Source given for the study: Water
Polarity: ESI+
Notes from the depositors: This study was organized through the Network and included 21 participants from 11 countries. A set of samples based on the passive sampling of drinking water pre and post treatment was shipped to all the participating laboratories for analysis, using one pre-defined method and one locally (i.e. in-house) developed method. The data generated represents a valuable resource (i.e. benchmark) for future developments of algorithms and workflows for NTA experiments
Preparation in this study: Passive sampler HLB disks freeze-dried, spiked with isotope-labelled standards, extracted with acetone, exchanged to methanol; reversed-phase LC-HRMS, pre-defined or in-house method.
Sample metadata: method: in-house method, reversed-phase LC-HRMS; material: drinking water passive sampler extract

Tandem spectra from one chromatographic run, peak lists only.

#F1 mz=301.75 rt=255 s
{"peaks": {"132.0648": 100, "160.0586": 65, "133.0670": 34, "161.0637": 31, "114.0534": 15, "86.0591": 14, "56.0484": 9, "88.0382": 9, "74.0587": 9, "60.0439": 5}}

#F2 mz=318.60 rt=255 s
{"peaks": {"315.0789": 100, "213.0443": 26, "317.0556": 19, "271.0493": 15, "182.0400": 9, "316.0789": 8, "299.0430": 7, "257.0728": 6, "169.0551": 5, "231.0527": 4}}

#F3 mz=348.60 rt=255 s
{"peaks": {"113.1063": 100, "331.0710": 71, "273.0639": 55, "187.0520": 52, "112.0993": 49, "347.0195": 45, "347.0143": 42, "303.0231": 41, "187.0558": 36, "273.0685": 36}}

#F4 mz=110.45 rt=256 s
{"peaks": {"56.9412": 100, "58.0654": 78, "55.9340": 66, "72.9371": 60, "59.0721": 25, "57.9339": 16, "81.9357": 13, "97.9669": 11, "55.0524": 8, "80.0481": 6}}

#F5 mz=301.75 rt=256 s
{"peaks": {"132.0634": 100, "160.0588": 74, "133.0672": 41, "161.0621": 38, "114.0536": 18, "86.0592": 15, "74.0576": 9, "56.0485": 9, "88.0383": 8, "60.0429": 7}}

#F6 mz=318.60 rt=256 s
{"peaks": {"315.0768": 100, "213.0446": 40, "317.0536": 33, "271.0520": 21, "182.0403": 13, "316.0794": 13, "257.0732": 8, "169.0517": 7, "231.0530": 5, "243.0550": 5}}

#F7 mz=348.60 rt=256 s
{"peaks": {"113.1050": 100, "331.0740": 72, "331.0689": 71, "331.0792": 60, "347.0122": 60, "303.0235": 50, "273.0643": 47, "303.0284": 46, "112.0979": 43, "347.0174": 39}}

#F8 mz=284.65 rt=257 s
{"peaks": {"132.0666": 100, "160.0606": 86, "114.0536": 23, "86.0592": 15, "88.0383": 10, "74.0588": 9, "102.0537": 6, "60.0439": 5, "56.0485": 4}}

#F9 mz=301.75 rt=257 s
{"peaks": {"132.0650": 100, "160.0588": 63, "133.0672": 35, "161.0621": 35, "114.0551": 14, "86.0592": 14, "56.0485": 9, "88.0383": 9, "74.0588": 9, "60.0429": 6}}

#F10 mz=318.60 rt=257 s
{"peaks": {"315.0793": 100, "317.0536": 28, "213.0426": 27, "317.0586": 26, "271.0497": 21, "316.0844": 14, "182.0422": 11, "182.0384": 10, "316.0769": 9, "257.0755": 8}}

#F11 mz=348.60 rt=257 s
{"peaks": {"113.1065": 100, "331.0689": 84, "273.0666": 62, "112.0979": 51, "303.0260": 50, "197.0358": 45, "347.0174": 38, "187.0522": 36, "258.0285": 31, "215.0431": 30}}

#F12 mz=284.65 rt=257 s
{"peaks": {"132.0648": 100, "160.0603": 80, "114.0534": 21, "86.0590": 15, "74.0587": 9, "88.0382": 8, "102.0535": 5, "60.0438": 4, "56.0484": 4}}
